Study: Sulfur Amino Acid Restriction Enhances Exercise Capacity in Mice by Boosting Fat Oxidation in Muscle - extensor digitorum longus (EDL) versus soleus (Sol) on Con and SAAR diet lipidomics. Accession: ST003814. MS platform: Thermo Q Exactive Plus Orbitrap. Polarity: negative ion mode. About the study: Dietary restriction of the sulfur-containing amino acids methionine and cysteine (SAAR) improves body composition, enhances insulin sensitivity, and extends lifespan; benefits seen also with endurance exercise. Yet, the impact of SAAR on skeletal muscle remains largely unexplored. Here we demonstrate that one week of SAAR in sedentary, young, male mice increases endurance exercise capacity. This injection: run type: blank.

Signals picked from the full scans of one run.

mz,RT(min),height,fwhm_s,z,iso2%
212.911,13.62,2.9e4,104,-,-
283.115,13.62,2.5e4,14,-,-
228.205,13.62,1.8e4,19,-,-
703.300,13.64,3.7e4,7,-,-
331.177,13.64,1.9e4,29,-,-
397.159,13.64,1.6e4,11,-,-
841.576,13.66,5.0e4,16,1,-
649.615,13.66,1.8e4,7,-,-
690.285,13.69,4.9e4,9,-,-
551.504,13.69,3.0e4,9,-,-
358.946,13.69,3.0e4,93,-,-
251.129,13.69,2.1e4,48,-,-
382.377,13.69,2.0e4,11,-,-
301.145,13.69,2.0e4,20,-,-
403.197,13.69,1.7e4,6,-,-
563.541,13.71,3.9e4,11,-,-
490.148,13.71,3.1e4,27,-,-
707.620,13.71,2.6e4,36,-,-
568.125,13.71,2.4e4,24,-,-
209.155,13.71,1.8e4,10,-,-
763.281,13.71,1.7e4,14,-,-
301.166,13.71,1.6e4,14,-,-
649.553,13.73,4.5e4,16,-,-
418.072,13.73,1.9e4,13,-,-
732.592,13.73,1.8e4,11,-,-
863.448,13.73,1.8e4,7,-,-
302.928,13.73,1.7e4,17,-,-
588.203,13.76,2.4e4,7,-,-
396.146,13.76,2.3e4,30,-,-
586.206,13.76,2.2e4,7,-,-
984.879,13.76,2.0e4,29,-,-
347.171,13.76,1.5e4,13,-,-
781.547,13.78,5.6e4,13,1,-
672.273,13.78,3.0e4,6,-,-
773.671,13.78,3.0e4,7,-,-
200.950,13.78,2.4e4,26,-,-
237.871,13.78,2.3e4,19,-,-
467.447,13.81,3.2e4,13,-,-
488.151,13.83,2.8e4,105,-,-
740.589,13.83,2.2e4,14,-,-
993.791,13.83,1.8e4,17,-,-
319.817,13.83,1.6e4,7,-,-
234.158,13.85,3.0e4,117,-,-
255.365,13.85,2.3e4,21,-,-
548.162,13.85,2.2e4,16,-,-
286.036,13.85,1.6e4,9,-,-
684.604,13.88,3.1e4,9,-,-
692.960,13.88,2.9e4,56,-,-
659.551,13.88,2.4e4,16,-,-
942.616,13.88,2.0e4,9,-,-
327.218,13.88,2.0e4,10,-,-
861.450,13.88,1.7e4,21,-,-
461.239,13.88,1.5e4,10,-,-
217.108,13.90,2.7e4,50,-,-
341.161,13.90,2.5e4,71,-,-
383.317,13.90,2.3e4,41,-,-
789.635,13.90,2.2e4,34,-,-
327.145,13.90,2.2e4,81,-,-
311.223,13.90,2.1e4,33,-,-
314.928,13.90,1.8e4,13,-,-
553.280,13.90,1.8e4,14,-,-
623.574,13.92,2.6e4,16,-,-
259.155,13.92,2.4e4,26,-,-
349.242,13.92,2.4e4,48,-,-
313.130,13.92,2.2e4,20,-,-
665.966,13.92,2.1e4,19,-,-
362.982,13.92,2.1e4,13,-,-
339.928,13.92,2.0e4,21,-,-
781.587,13.92,1.9e4,16,-,-
736.215,13.92,1.7e4,10,-,-
395.389,13.95,2.9e4,58,-,-
269.140,13.95,2.6e4,44,-,-
287.150,13.95,2.4e4,37,-,-
357.156,13.95,2.3e4,24,-,-
410.162,13.95,1.9e4,16,-,-
245.984,13.95,1.9e4,50,-,-
695.299,13.97,3.6e4,9,-,-
693.640,13.97,3.3e4,34,-,-
680.317,13.97,3.0e4,9,-,-
725.640,13.97,3.0e4,142,-,-
761.924,13.97,2.5e4,30,-,-
387.203,13.97,2.4e4,78,-,-
467.411,13.97,2.2e4,17,-,-
257.984,13.97,1.7e4,11,-,-
384.931,13.97,1.6e4,7,-,-
387.166,13.97,1.6e4,9,-,-
683.598,14.00,5.1e4,100,-,-
665.608,14.00,2.3e4,10,-,-
703.623,14.00,2.0e4,27,-,-
381.231,14.00,2.0e4,13,-,-
981.860,14.00,1.7e4,9,-,-
808.387,14.02,2.2e4,10,-,-
705.961,14.02,2.0e4,13,-,-
271.192,14.02,2.0e4,13,-,-
297.171,14.02,2.0e4,19,-,-
512.289,14.02,2.0e4,21,-,-
224.028,14.04,3.6e4,7,-,-
277.181,14.04,2.5e4,23,-,-
297.135,14.04,2.3e4,91,-,-
659.550,14.04,2.3e4,44,-,-
965.853,14.04,2.3e4,7,-,-
672.589,14.04,2.1e4,20,-,-
313.079,14.04,2.0e4,7,-,-
225.150,14.04,1.8e4,19,-,-
537.489,14.04,1.7e4,14,-,-
649.614,14.07,3.1e4,16,-,-
686.569,14.07,2.0e4,38,-,-
268.942,14.07,1.9e4,13,-,-
495.303,14.09,3.1e4,34,-,-
761.591,14.09,2.5e4,7,-,-
767.566,14.09,2.4e4,27,-,-
669.495,14.09,2.4e4,24,-,-
819.650,14.09,2.0e4,11,-,-
465.431,14.09,1.9e4,34,-,-
483.133,14.11,4.6e4,200,-,-
397.369,14.11,4.0e4,30,-,-
283.112,14.11,2.9e4,76,-,-
295.155,14.11,2.8e4,88,-,-
853.666,14.11,2.8e4,16,-,-
389.182,14.11,2.2e4,58,-,-
681.981,14.11,2.1e4,27,-,-
341.270,14.11,1.9e4,14,-,-
676.280,14.14,5.0e4,9,-,-
461.334,14.14,1.8e4,7,-,-
682.335,14.16,2.3e4,7,-,-
257.948,14.16,1.9e4,21,-,-
977.796,14.19,2.4e4,43,-,-
357.881,14.19,2.3e4,61,-,-
201.904,14.19,1.7e4,14,-,-
223.020,14.21,2.6e4,24,-,-
331.176,14.21,2.0e4,10,-,-
359.171,14.23,3.0e4,105,-,-
255.362,14.26,2.7e4,13,-,-
383.167,14.26,2.5e4,30,-,-
270.216,14.26,2.2e4,111,-,-
519.149,14.26,1.8e4,17,-,-
474.286,14.28,2.4e4,57,-,-
290.029,14.28,2.3e4,34,-,-
261.892,14.28,2.0e4,10,-,-
780.249,14.30,5.5e4,11,-,-
661.615,14.30,2.7e4,9,-,-
371.171,14.30,2.2e4,43,-,-
421.330,14.33,3.3e4,9,-,-
500.168,14.33,2.5e4,6,-,-
811.588,14.33,2.4e4,103,-,-
217.108,14.33,2.3e4,30,-,-
261.775,14.33,1.9e4,14,-,-
394.175,14.33,1.6e4,13,-,-
490.147,14.35,2.9e4,34,-,-
231.124,14.35,2.0e4,6,-,-
384.943,14.35,1.9e4,20,-,-
793.628,14.35,1.9e4,7,-,-
842.581,14.38,2.3e4,23,-,-
672.590,14.38,2.0e4,10,-,-
302.928,14.38,2.0e4,19,-,-
203.799,14.38,2.0e4,40,-,-
832.324,14.38,1.8e4,23,-,-
654.569,14.40,4.1e4,16,1,-
783.563,14.40,3.7e4,19,-,-
627.550,14.40,3.1e4,10,-,-
282.953,14.40,2.4e4,11,-,-
344.986,14.40,2.2e4,36,-,-
388.156,14.40,2.1e4,14,-,-
489.191,14.40,1.9e4,27,-,-
313.130,14.40,1.9e4,16,-,-
403.264,14.40,1.8e4,9,-,-
255.364,14.42,2.6e4,74,-,-
786.280,14.45,3.2e4,7,-,-
481.426,14.45,2.3e4,16,-,-
796.342,14.45,2.0e4,11,-,-
800.318,14.47,5.7e4,37,-,-
635.599,14.47,3.0e4,16,-,-
271.155,14.47,2.4e4,13,-,-
301.145,14.47,2.3e4,46,-,-
339.928,14.47,2.3e4,31,-,-
207.103,14.47,2.1e4,10,-,-
794.327,14.49,5.2e4,16,-,-
383.317,14.49,2.0e4,19,-,-
777.628,14.49,2.0e4,17,-,-
271.082,14.49,2.0e4,10,-,-
327.218,14.49,1.7e4,16,-,-
636.279,14.52,3.9e4,10,-,-
301.166,14.54,2.2e4,13,-,-
776.337,14.54,2.2e4,17,-,-
200.805,14.54,2.0e4,11,-,-
743.140,14.54,1.6e4,7,-,-
239.060,14.57,4.3e4,11,-,-
302.939,14.57,3.6e4,173,-,-
224.028,14.57,3.1e4,7,-,-
758.961,14.57,2.6e4,14,-,-
235.098,14.57,2.0e4,36,-,-
231.124,14.57,1.8e4,7,-,-
956.849,14.59,2.8e4,10,-,-
327.191,14.59,2.2e4,41,-,-
475.175,14.59,2.1e4,23,-,-
411.384,14.61,5.7e4,19,-,-
816.340,14.61,5.4e4,31,-,-
254.961,14.61,4.4e4,192,-,-
686.570,14.61,2.4e4,21,-,-
663.969,14.61,2.3e4,7,-,-
593.552,14.61,2.0e4,10,-,-
605.588,14.64,4.3e4,9,-,-
515.390,14.64,2.7e4,24,-,-
256.913,14.64,2.4e4,34,-,-
761.592,14.66,2.6e4,13,3,-
763.269,14.66,2.4e4,20,-,-
403.264,14.66,2.3e4,9,-,-
468.282,14.66,2.1e4,23,-,-
495.442,14.66,1.9e4,23,-,-
651.604,14.68,2.5e4,6,-,-
789.636,14.68,2.3e4,13,-,-
819.314,14.71,2.7e4,11,-,-
451.843,14.71,2.1e4,10,-,-
238.870,14.71,2.0e4,31,-,-
721.672,14.73,4.8e4,19,-,-
914.295,14.73,2.6e4,31,-,-
476.338,14.73,2.6e4,77,-,-
863.599,14.73,2.2e4,49,-,-
234.872,14.73,2.1e4,17,-,-
237.871,14.76,2.3e4,21,-,-
311.223,14.76,2.3e4,43,-,-
257.176,14.76,2.1e4,100,-,-
283.155,14.76,2.0e4,16,-,-
674.549,14.78,5.0e4,11,1,-
647.530,14.78,3.3e4,10,-,-
209.155,14.78,2.4e4,40,-,-
671.575,14.80,5.8e4,11,-,-
201.077,14.80,2.6e4,49,-,-
956.850,14.80,2.0e4,9,-,-
319.817,14.80,1.9e4,10,-,-
401.130,14.83,5.8e4,229,-,-
771.536,14.83,3.2e4,9,-,-
760.293,14.83,2.6e4,44,-,-
777.629,14.83,2.4e4,10,-,-
343.140,14.83,2.2e4,11,-,-
733.601,14.83,2.1e4,10,-,-
744.280,14.83,2.0e4,34,-,-
658.240,14.83,1.8e4,14,-,-
301.166,14.83,1.8e4,9,-,-
371.171,14.83,1.7e4,13,-,-
301.202,14.83,1.6e4,11,-,-
283.118,14.85,2.9e4,11,-,-
281.176,14.85,2.5e4,94,-,-
245.984,14.85,2.5e4,10,-,-
343.176,14.85,2.2e4,11,-,-
799.693,14.88,5.1e4,10,-,-
696.311,14.88,3.3e4,10,-,-
490.147,14.88,2.4e4,16,-,-
724.620,14.88,2.3e4,16,-,-
648.532,14.88,2.0e4,21,-,-
417.322,14.88,1.9e4,16,-,-
263.772,14.88,1.7e4,17,-,-
802.670,14.90,3.9e4,11,-,-
776.649,14.90,3.0e4,11,-,-
269.140,14.90,2.4e4,29,-,-
331.140,14.90,2.1e4,20,-,-
673.583,14.90,2.0e4,17,-,-
593.122,14.92,4.5e4,10,-,-
914.329,14.92,3.6e4,30,-,-
786.303,14.92,2.6e4,37,-,-
267.934,14.95,4.8e4,212,-,-
697.529,14.95,3.8e4,9,-,-
691.662,14.95,2.5e4,9,-,-
703.598,14.97,4.5e4,19,-,-
469.029,14.97,2.4e4,11,-,-
950.769,14.97,2.2e4,11,-,-
347.171,14.97,2.0e4,11,-,-
479.255,14.97,1.6e4,13,-,-
282.953,14.99,2.5e4,14,-,-
299.114,14.99,2.5e4,19,-,-
357.881,14.99,2.0e4,11,-,-
234.872,14.99,1.9e4,9,-,-
473.400,15.02,4.5e4,11,-,-
646.954,15.02,2.9e4,38,-,-
761.939,15.02,2.2e4,20,-,-
468.282,15.02,2.1e4,26,-,-
229.108,15.04,3.2e4,149,-,-
239.060,15.04,2.8e4,11,-,-
423.112,15.06,5.1e4,162,-,-
204.904,15.06,3.4e4,181,-,-
244.976,15.06,3.0e4,122,-,-
293.029,15.06,2.5e4,30,-,-
289.993,15.06,2.2e4,90,-,-
984.880,15.06,2.2e4,14,-,-
455.166,15.06,1.9e4,17,-,-
649.514,15.09,5.2e4,11,1,-
700.565,15.09,3.4e4,11,-,-
819.792,15.09,3.3e4,10,-,-
663.969,15.09,2.9e4,20,-,-
357.192,15.09,2.9e4,159,-,-
336.899,15.09,2.7e4,83,-,-
675.990,15.09,2.3e4,51,-,-
697.590,15.11,3.8e4,16,-,-
403.264,15.11,3.1e4,43,-,-
662.970,15.11,2.6e4,16,-,-
207.103,15.11,2.5e4,37,-,-
675.536,15.11,2.4e4,7,-,-
489.191,15.11,2.3e4,33,-,-
341.223,15.11,2.3e4,90,-,-
357.156,15.11,2.2e4,40,-,-
277.181,15.11,2.2e4,27,-,-
684.604,15.11,2.1e4,11,-,-
238.870,15.11,2.0e4,13,-,-
495.304,15.11,2.0e4,13,-,-
740.589,15.14,3.3e4,81,-,-
553.281,15.14,2.6e4,38,-,-
847.698,15.14,2.5e4,6,-,-
331.140,15.14,2.4e4,14,-,-
475.175,15.14,2.3e4,11,-,-
503.206,15.14,2.2e4,46,-,-
290.030,15.14,2.2e4,26,-,-
343.176,15.14,2.0e4,10,-,-
923.632,15.16,3.6e4,98,-,-
295.155,15.16,3.2e4,26,-,-
703.661,15.16,2.8e4,10,-,-
313.130,15.16,2.5e4,24,-,-
760.304,15.16,2.5e4,30,-,-
761.705,15.16,2.5e4,14,-,-
729.647,15.16,2.3e4,24,-,-
404.105,15.18,3.6e4,134,-,-
283.418,15.18,3.2e4,115,-,-
645.558,15.18,2.8e4,48,-,-
255.362,15.18,2.7e4,16,-,-
467.410,15.21,4.5e4,37,-,-
814.602,15.21,3.7e4,44,-,-
287.150,15.21,2.9e4,24,-,-
395.389,15.21,2.2e4,20,-,-
667.516,15.23,4.5e4,21,-,-
213.113,15.23,2.7e4,141,-,-
758.971,15.23,2.5e4,18,-,-
261.892,15.23,2.1e4,17,-,-
220.936,15.25,3.7e4,178,-,-
696.614,15.25,3.4e4,6,-,-
709.646,15.25,2.4e4,37,-,-
794.461,15.25,2.3e4,7,-,-
721.647,15.25,2.3e4,26,-,-
993.791,15.25,2.1e4,41,-,-
221.889,15.28,3.3e4,108,-,-
677.646,15.28,3.1e4,11,-,-
816.685,15.28,2.9e4,7,-,-
301.863,15.28,2.9e4,131,-,-
301.129,15.30,2.6e4,131,-,-
984.880,15.30,2.4e4,11,-,-
437.436,15.30,2.4e4,37,-,-
245.984,15.33,2.8e4,31,-,-
243.087,15.33,2.3e4,131,-,-
256.913,15.33,2.1e4,30,-,-
623.490,15.33,2.0e4,9,-,-
219.892,15.35,3.3e4,145,-,-
490.147,15.35,2.6e4,14,-,-
763.282,15.35,2.5e4,30,-,-
758.958,15.37,3.1e4,20,-,-
217.108,15.37,2.9e4,92,-,-
863.599,15.37,2.2e4,31,-,-
393.374,15.40,4.2e4,28,-,-
488.151,15.40,2.7e4,24,-,-
382.131,15.40,2.1e4,16,-,-
283.119,15.42,2.5e4,34,-,-
468.306,15.42,2.1e4,9,-,-
647.635,15.44,3.6e4,7,-,-
239.093,15.44,2.4e4,17,-,-
791.637,15.47,3.1e4,135,-,-
761.592,15.47,2.9e4,13,3,-
211.098,15.47,2.6e4,26,-,-
331.140,15.47,2.5e4,33,-,-
315.181,15.49,3.0e4,21,-,-
582.369,15.52,4.2e4,90,-,-
609.559,15.52,3.1e4,6,-,-
283.112,15.52,2.8e4,20,-,-
659.550,15.52,2.5e4,50,-,-
409.405,15.52,1.9e4,13,-,-
753.537,15.54,4.9e4,27,-,-
244.976,15.54,3.3e4,13,-,-
798.607,15.54,3.2e4,34,-,-
781.588,15.54,2.6e4,84,-,-
422.929,15.54,2.6e4,11,-,-
734.944,15.54,2.2e4,13,-,-
343.140,15.54,2.1e4,28,-,-
777.734,15.54,1.9e4,16,-,-
251.129,15.54,1.9e4,16,-,-
864.448,15.56,4.0e4,23,-,-
476.338,15.56,2.9e4,53,-,-
647.574,15.56,2.7e4,6,-,-
225.113,15.56,2.6e4,57,-,-
695.549,15.56,2.5e4,9,-,-
685.591,15.59,5.0e4,14,-,-
811.589,15.59,2.4e4,27,-,-
242.961,15.59,2.2e4,9,-,-
827.724,15.61,5.8e4,11,-,-
803.681,15.61,2.2e4,7,-,-
662.970,15.61,2.1e4,10,-,-
681.532,15.63,4.4e4,34,-,-
542.215,15.63,3.5e4,14,-,-
684.604,15.63,3.3e4,16,-,-
949.765,15.63,3.3e4,82,-,-
646.954,15.63,2.7e4,7,-,-
269.140,15.63,2.4e4,26,-,-
261.892,15.63,2.2e4,9,-,-
696.636,15.66,3.2e4,23,-,-
341.161,15.66,2.9e4,48,-,-
